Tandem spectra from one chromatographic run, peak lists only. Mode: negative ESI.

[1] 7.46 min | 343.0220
# mz;RA
78.9593;100
171.0062;99
178.8877;30
212.9619;17
96.9679;10
306.9519;5
139.0879;3
153.0675;3
165.0630;3
214.0439;3
283.2766;3
292.8683;3

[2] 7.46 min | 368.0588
# mz;RA
78.9605;100
171.0025;88
171.0760;88
125.0678;71
134.0437;71
151.9829;71
169.0640;71
197.0529;71
74.0076;53
153.0675;53
64.9517;35
71.9860;35
74.0221;35
86.0293;35
125.0788;35
143.0464;35
197.0687;35
59.0129;18
74.0306;18
85.0209;18
114.0515;18
123.0489;18
127.0826;18
134.0567;18
138.9769;18
178.8915;18
203.0468;18
210.9959;18

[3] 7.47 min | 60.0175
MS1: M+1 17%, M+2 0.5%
# mz;RA
59.9862;100
60.0145;100
60.0210;100

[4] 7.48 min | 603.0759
# mz;RA
380.0207;100
603.0721;56
282.0411;32
158.9272;28
304.0587;15
361.9993;14
176.9367;9
381.9789;9
192.0377;7
272.0872;6
78.9580;4
128.0347;4
197.0588;4
254.0714;4
399.9903;4
402.9859;4
96.9665;3
114.0530;3
143.0430;3
143.0531;3
171.0025;3
175.0149;3
203.0488;3
210.0886;3
226.0826;3
254.0871;3
264.0355;3
343.9855;3

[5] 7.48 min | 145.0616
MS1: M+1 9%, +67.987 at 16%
# mz;RA
56.9968;100

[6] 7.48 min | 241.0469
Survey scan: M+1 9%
# mz;RA
123.0536;100
78.9618;80
153.0641;60
59.0151;20
96.9624;20
125.0301;20
138.0409;20
160.9246;20
222.8596;20

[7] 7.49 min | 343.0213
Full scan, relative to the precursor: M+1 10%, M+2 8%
# mz;RA
78.9593;100
171.0081;99
96.9707;31
212.9661;13
178.8822;9
138.9802;7
178.8934;6
110.0359;3
152.9981;3
210.9980;3
214.0461;3
292.8636;3
322.0392;3

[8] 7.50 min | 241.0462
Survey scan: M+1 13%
# mz;RA
78.9593;100
123.0567;39
59.0151;23
66.0343;15
153.0641;15
96.9596;8
96.9679;8
125.0411;8
138.0475;8
153.0711;8
160.9264;8

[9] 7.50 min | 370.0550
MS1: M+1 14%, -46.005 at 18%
# mz;RA
78.9593;100
370.0561;88
96.9693;16
128.0396;4
62.9606;3
153.0693;3

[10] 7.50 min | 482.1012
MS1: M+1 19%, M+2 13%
# mz;RA
197.0569;100
153.0659;39
105.9952;37
306.0738;29
272.0920;13
96.9679;7
254.0782;7
143.0448;6
177.0340;5
304.0711;4
169.0622;4
168.9910;3
74.0282;3
198.0583;3
231.0451;3
482.1057;3
128.0348;2
210.0867;2
273.0849;2
305.0643;2
254.0513;2

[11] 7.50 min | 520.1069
# mz;RA
229.0099;100
96.9679;61
197.0569;46
211.0001;25
138.9786;23
153.0676;23
78.9593;19
105.9952;8
306.0738;7
254.0760;5
304.0491;5
272.0827;3
272.1013;3
305.0569;3
344.0690;3
346.0449;3
348.0500;3

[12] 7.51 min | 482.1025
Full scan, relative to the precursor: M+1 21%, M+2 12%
# mz;RA
197.0530;100
105.9967;28
153.0728;25
306.0763;22
272.0897;10
304.0638;4
254.0782;4
74.0282;4
143.0532;4
87.0109;3
154.0688;3
177.0246;2
177.0358;2
192.0728;2
231.0515;2
273.0919;2
305.0692;2
482.1057;2

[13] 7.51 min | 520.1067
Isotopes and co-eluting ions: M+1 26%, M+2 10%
# mz;RA
229.0099;100
96.9693;53
211.0021;27
78.9618;21
138.9819;7
155.0436;3
177.0321;3
219.0416;3
348.0684;3
123.0536;2
230.0189;2
337.0703;2
339.0907;2
346.0554;2
370.0507;2

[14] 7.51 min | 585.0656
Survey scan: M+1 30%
# mz;RA
380.0154;100
282.0341;41
585.0584;36
362.0075;31
158.9255;26
290.0905;22
171.9778;17
473.0380;14
284.0151;13
176.9386;12
251.9437;11
363.9725;10
260.9600;8
343.9961;8
78.9631;6
300.0490;6
542.0557;6
581.1869;6
87.0070;4
96.9666;4
189.9909;4
264.0219;4
323.0234;4
455.0350;4
567.0532;4

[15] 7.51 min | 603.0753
# mz;RA
380.0154;100
603.0724;48
282.0341;25
158.9238;23
362.0021;10
381.9874;9
176.9368;3
78.9568;3
260.9645;2
381.0103;2
399.9933;2
402.9890;2

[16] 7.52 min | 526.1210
# mz;RA
197.0570;100
348.0763;87
350.1083;67
316.1183;36
153.0676;29
241.0791;29
300.0490;29
96.9693;22
118.0537;22
143.0431;22
185.0651;22
219.0458;22
241.0900;22
305.0938;22
339.0907;22
78.9643;14
100.0050;14
105.9981;14
111.0242;14
139.0498;14
155.0453;14
177.0302;14
195.0482;14
226.0806;14
282.0412;14
305.0201;14
323.0133;14
323.0360;14

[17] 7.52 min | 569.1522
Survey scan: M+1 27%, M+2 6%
# mz;RA
323.0259;100
565.0441;34
241.0114;7
322.0342;6
96.9679;4
384.9949;3
320.9785;3
211.0021;3
78.9606;2
324.0293;2

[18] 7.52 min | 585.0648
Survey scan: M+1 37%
# mz;RA
380.0126;100
362.0021;37
282.0389;29
158.9238;27
171.9778;18
176.9424;11
343.9909;8
363.9698;6
78.9568;5
260.9577;5
264.0310;5
290.0929;5
96.9707;4
251.9460;4
284.0056;4
320.9559;4
246.0129;3
381.0131;3
381.9929;3
473.0166;3
542.0459;3

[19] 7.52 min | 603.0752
# mz;RA
380.0154;100
603.0689;50
282.0365;25
158.9255;22
381.9791;11
362.0075;10
176.9349;4
384.9839;3
323.0310;3
78.9581;3
403.0031;3
96.9693;2
300.0515;2
264.0219;2

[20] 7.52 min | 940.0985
# mz;RA
940.0983;100
322.0418;96
611.0419;8
323.0461;2

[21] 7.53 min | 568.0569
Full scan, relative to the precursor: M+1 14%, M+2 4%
# mz;RA
323.0261;100
565.0443;33
324.0244;6
568.0577;6
241.0093;5
384.9730;5
326.0332;4
325.0318;4
320.9786;3
78.9581;2

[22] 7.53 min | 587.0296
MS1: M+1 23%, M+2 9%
# mz;RA
587.0349;100
323.0286;36
424.9697;20
544.0303;17
360.9657;14
466.9913;13
565.0409;7
241.0137;6
568.0610;4
326.0383;3
240.9243;3
312.9486;3
453.9927;3
568.0376;3
198.9215;3
324.0345;3
355.9907;3
384.9813;3
402.9806;3
471.9966;3
569.0025;3
282.9341;2
325.0369;2
342.9545;2
345.0029;2
381.0132;2
381.9655;2
382.0122;2

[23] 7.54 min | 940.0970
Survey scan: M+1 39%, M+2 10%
# mz;RA
940.0900;100
611.0560;6
727.0937;4
323.0185;3
565.0475;1
384.9923;1
259.0206;1
485.0815;1
612.0359;1
634.0542;1
634.0789;1
805.0296;1
922.0695;1
937.1067;1

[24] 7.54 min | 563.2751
# mz;RA
323.0336;100
402.9891;81
384.9895;77
96.9694;29
158.9274;29
78.9569;20
238.9936;20
238.8958;16
241.0050;16
272.9550;16
305.0153;16
208.9782;12
220.9904;12
324.0396;12
403.9883;12
464.9378;12
111.0153;8
176.9312;8
208.9925;8
211.0002;8
241.0246;8
256.9082;8
282.0319;8
300.0467;8
304.9981;8
318.9578;8
322.0192;8
338.9744;8

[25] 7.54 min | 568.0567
# mz;RA
568.0543;100
326.0358;90
324.0269;88
325.0293;63
323.0210;54
96.9694;12
78.9581;9
387.9923;6
386.9882;6
243.0160;5
241.0115;5
242.0204;5
385.9883;5
384.9895;4
322.9756;4
80.9634;3
98.9749;3
212.0076;3
213.0031;3
244.0181;3
283.0357;3
320.9812;3
405.9988;3
406.0101;3
563.0286;3
158.9274;2
211.0022;2
214.0133;2

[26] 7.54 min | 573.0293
# mz;RA
324.0244;100
568.0577;74
326.0409;71
323.0210;38
325.0268;38
410.9772;38
460.9984;38
324.0471;38
78.9606;29
96.9721;29
158.9238;29
243.0094;19
328.9728;19
349.0234;19
384.9813;19
388.0117;19
410.9943;19
461.0225;19
475.0420;19
111.0124;10
204.9857;10
223.0003;10
242.0138;10
267.0168;10
302.9550;10
305.0104;10
306.0174;10
316.9534;10

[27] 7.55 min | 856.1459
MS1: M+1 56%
# mz;RA
565.0409;100
856.1415;68
727.0937;65
323.0286;48
485.0815;25
402.9835;10
728.1133;10
241.0159;7
259.0161;7
403.0596;7
384.9675;5
566.0433;5
728.0792;5
727.1581;5
189.8864;2
322.0192;2
402.9609;2
403.0060;2
404.0024;2
404.0645;2
486.0692;2
532.0817;2
532.1077;2
697.0798;2
724.8297;2
731.4346;2
734.0401;2
812.1257;2

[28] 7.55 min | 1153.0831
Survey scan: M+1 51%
# mz;RA
1153.0912;100
565.0509;20
991.0574;17
911.0516;10
727.0937;5
829.0512;5
727.1240;4
323.0286;3
856.1702;3
992.0308;3
911.0092;3
911.1025;3
566.0568;2
587.0622;2
728.1019;2
856.1497;2
912.0528;2
1149.4296;2
564.9975;2
402.9806;1
403.0032;1
403.0229;1
485.0692;1
532.1109;1
587.0247;1
666.9544;1
667.0234;1
697.0947;1

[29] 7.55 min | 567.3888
# mz;RA
325.0345;100
323.0261;72
324.0270;42
78.9594;19
326.0410;12
386.9856;7
243.0161;6
384.9786;5
241.0094;5
96.9680;5
405.0029;4
320.9762;4
211.0002;4
385.9883;3
242.0161;3
274.9622;3
80.9634;3
403.9912;3
158.9274;2
322.9908;2

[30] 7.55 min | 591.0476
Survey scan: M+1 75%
# mz;RA
323.0287;100
325.0319;64
324.0295;54
567.0435;47
591.0422;23
573.0353;17
384.9814;13
241.0050;11
568.0612;11
323.0034;11
96.9680;9
211.0023;9
326.0308;9
78.9581;7
385.9856;7
98.9721;4
242.0139;4
243.0139;4
243.0248;4
272.9597;4
274.9645;4
280.0250;4
300.0395;4
346.9606;4
346.9868;4
349.0287;4
386.9800;4
568.0344;4

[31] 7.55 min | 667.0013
# mz;RA
424.9698;100
666.9981;78
504.9418;52
402.9892;44
342.9598;32
323.0211;26
403.0005;26
567.0402;19
325.0294;13
384.9786;13
422.9243;13
426.0045;13
569.0161;13
572.0300;13
591.0422;13
158.9203;6
211.0023;6
277.0842;6
312.9561;6
324.0320;6
360.9578;6
390.9373;6
403.9997;6
406.9536;6
407.9775;6
423.9826;6
425.9610;6
486.9217;6

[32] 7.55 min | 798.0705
# mz;RA
565.0477;100
587.0385;26
323.0261;17
566.0535;7
667.0090;5
768.1068;5
444.0747;2
606.0820;2

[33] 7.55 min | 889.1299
# mz;RA
889.1394;100
565.0444;79
323.0312;10
402.9948;10
421.0712;7
485.0878;7
566.0569;7
323.0160;5
587.0181;5
727.0977;5
768.1419;5
565.1045;5
259.0320;2
323.0489;2
482.9610;2
484.9672;2
563.2689;2
565.1146;2
566.0101;2
588.0433;2
647.1024;2
647.1489;2
666.9836;2
727.1129;2

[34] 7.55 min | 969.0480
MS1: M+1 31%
# mz;RA
565.0411;100
969.0460;18
403.0005;12
566.0535;6
807.0005;4
323.0236;2

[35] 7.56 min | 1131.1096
# mz;RA
565.0444;100
1131.1149;40
969.0416;15
566.0435;5
727.0977;5
889.0682;3

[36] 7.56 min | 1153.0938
# mz;RA
1153.0867;100
565.0444;26
911.0604;18
991.0223;16
1131.1385;2
829.0352;2
566.0369;2
912.0616;2
829.0717;1
1131.0771;1
566.0602;1
666.9872;1
727.1014;1
748.9971;1
828.9705;1
889.1143;1
969.0591;1
992.0267;1
323.0312;1
402.9920;1
587.0317;1
666.9510;1
727.0750;1
912.0361;1
1055.1134;1
1131.0345;1
1132.1028;1
1132.1217;1

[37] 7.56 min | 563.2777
# mz;RA
158.9274;100
384.9869;83
323.0211;82
402.9948;75
238.8916;45
482.9486;28
464.9561;26
78.9594;20
272.9713;16
176.9350;14
238.9980;14
272.9550;14
96.9694;11
241.0007;11
241.0181;11
318.9655;8
385.9690;8
465.9565;8
111.0183;6
174.9798;6
208.9884;6
211.0023;6
238.9850;6
305.0228;6
321.0417;6
324.0219;6
338.9900;6
366.9732;6

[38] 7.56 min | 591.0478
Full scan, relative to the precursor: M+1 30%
# mz;RA
323.0287;100
591.0422;52
384.9759;18
573.0319;18
158.9221;14
267.0077;14
573.0554;14
78.9594;9
96.9652;9
300.0565;9
346.9711;9
349.0182;9
402.9864;9
168.9801;5
229.0121;5
241.0181;5
248.9442;5
267.0192;5
272.9597;5
324.0320;5
347.9113;5
349.0392;5
410.9744;5
461.0196;5
464.9349;5
482.9517;5
562.9387;5
563.0121;5

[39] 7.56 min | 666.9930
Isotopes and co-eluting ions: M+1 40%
# mz;RA
424.9785;100
666.9981;98
382.9879;73
342.9624;59
402.9892;38
401.0030;30
504.9197;30
323.0186;23
504.9418;23
572.0535;23
364.9867;15
384.9897;15
588.9943;15
606.9956;15
643.0269;15
643.0590;15
241.0116;8
312.9437;8
320.9586;8
342.9338;8
343.9546;8
406.9479;8
406.9621;8
425.9813;8
426.0190;8
544.9158;8
572.0132;8
572.0333;8

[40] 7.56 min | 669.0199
# mz;RA
573.0353;100
323.0312;42
427.0028;17
408.9800;11
424.9669;8
344.9821;6
344.9978;6
384.9759;6
461.0166;6
470.9472;6
475.0544;6
574.0414;6
609.0051;6
651.0009;6
78.9619;3
218.9419;3
241.0007;3
305.0056;3
324.0396;3
344.9665;3
384.9538;3
385.9856;3
390.9734;3
403.0033;3
408.9516;3
424.9061;3
424.9321;3
444.9546;3

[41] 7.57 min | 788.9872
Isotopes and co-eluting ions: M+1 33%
# mz;RA
788.9918;100
464.9561;66
384.9814;18
403.0033;18
384.9979;13
482.9610;13
697.1134;13
323.0287;9
373.0492;9
565.0444;9
629.0260;9
629.0577;9
669.0283;9
690.9943;9
697.0837;9
158.9327;4
272.9574;4
323.0110;4
324.0244;4
373.0628;4
464.9016;4
544.9026;4
573.0251;4
587.0146;4
629.0718;4
668.9919;4
690.8318;4
697.0540;4

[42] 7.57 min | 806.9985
# mz;RA
402.9948;100
482.9548;5
806.9925;3
403.9968;2

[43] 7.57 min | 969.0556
# mz;RA
565.0444;100
402.9977;73
969.0591;14
807.0045;7
566.0502;6
482.9486;4
323.0413;3
403.9968;3
482.9826;2
807.0484;2

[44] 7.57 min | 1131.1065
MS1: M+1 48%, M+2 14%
# mz;RA
565.0511;100
1131.1055;51
969.0460;22
402.9920;6
889.0891;5
566.0435;4
566.0636;3
727.1014;3

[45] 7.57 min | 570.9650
# mz;RA
210.0318;100
78.9606;71
96.9694;23
192.0184;18
384.9786;18
120.9785;12
158.9238;12
272.9573;12
323.0261;12
402.9835;12
96.9763;6
111.0183;6
158.9309;6
200.9441;6
300.0443;6
305.0227;6
403.0117;6

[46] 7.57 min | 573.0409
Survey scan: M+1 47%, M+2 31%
# mz;RA
461.0135;100
78.9606;76
410.9772;61
349.0156;46
475.0605;46
267.0145;31
302.9697;31
305.0154;31
323.0236;31
328.9754;31
363.0216;31
384.9841;31
451.0455;31
475.0482;31
96.9666;15
111.0139;15
158.9238;15
202.9309;15
248.9884;15
323.0337;15
328.9499;15
339.0133;15
346.9867;15
363.0430;15
428.9882;15
457.0337;15
493.0802;15

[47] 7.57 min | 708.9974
# mz;RA
384.9841;100
402.9948;13
629.0471;7
464.9439;4
611.0283;2
691.0164;2

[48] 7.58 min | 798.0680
# mz;RA
565.0443;100
587.0248;17
709.0170;12
323.0286;10
667.0089;4
566.0367;4
384.9813;3
566.0735;2

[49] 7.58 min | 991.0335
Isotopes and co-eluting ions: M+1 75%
# mz;RA
565.0510;100
991.0266;93
666.9980;63
828.9947;23
402.9948;17
749.0240;17
748.9816;12
504.9449;7
893.0612;7
323.0286;5
566.0501;5
567.0568;5
587.0146;5
587.0350;5
668.0182;5
828.9259;5
829.0149;5
829.9619;5
987.9061;5
342.9546;2
424.9784;2
482.9485;2
504.9639;2
566.0602;2
586.8784;2
588.0227;2
709.0021;2
750.0088;2

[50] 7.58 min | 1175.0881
# mz;RA
933.0549;100
1013.0212;56
565.0309;40
933.0893;30
1013.0570;30
1014.0143;30
565.0610;20
688.9752;20
850.9567;20
932.9905;20
934.0553;20
991.0355;20
1013.9696;20
1171.3374;20
1171.4047;20
323.0160;10
402.9948;10
566.0602;10
621.5909;10
666.9835;10
850.9813;10
851.0182;10
851.0674;10
934.0252;10
990.9824;10
991.0576;10
1012.9407;10

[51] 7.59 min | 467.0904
# mz;RA
304.0615;100
272.0921;42
128.0365;38
162.0246;36
143.0482;26
179.0458;24
175.0206;21
197.0551;20
78.9594;20
254.0738;19
226.0828;17
74.0246;15
160.0133;13
105.9967;10
306.0813;8
210.0888;8
158.9274;8
286.0507;8
169.0623;7
96.9694;7
185.0575;5
203.0510;5
210.0216;5
210.0338;5
97.0386;4
99.0546;4
100.0036;4
126.0409;4

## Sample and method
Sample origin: Homo sapiens
Mass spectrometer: ABI Sciex 6600 TripleTOF
Study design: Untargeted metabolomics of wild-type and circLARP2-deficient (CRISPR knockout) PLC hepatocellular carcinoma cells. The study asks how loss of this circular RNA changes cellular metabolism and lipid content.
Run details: genotype: circLARP2 knockout; strain: PLC/PRF/5 (PLC) hepatocellular carcinoma cell line; material: Cultured cells; chromatography: HILIC; ACQUITY UPLC BEH Amide (100 x 2.1mm,1.7um)
Project: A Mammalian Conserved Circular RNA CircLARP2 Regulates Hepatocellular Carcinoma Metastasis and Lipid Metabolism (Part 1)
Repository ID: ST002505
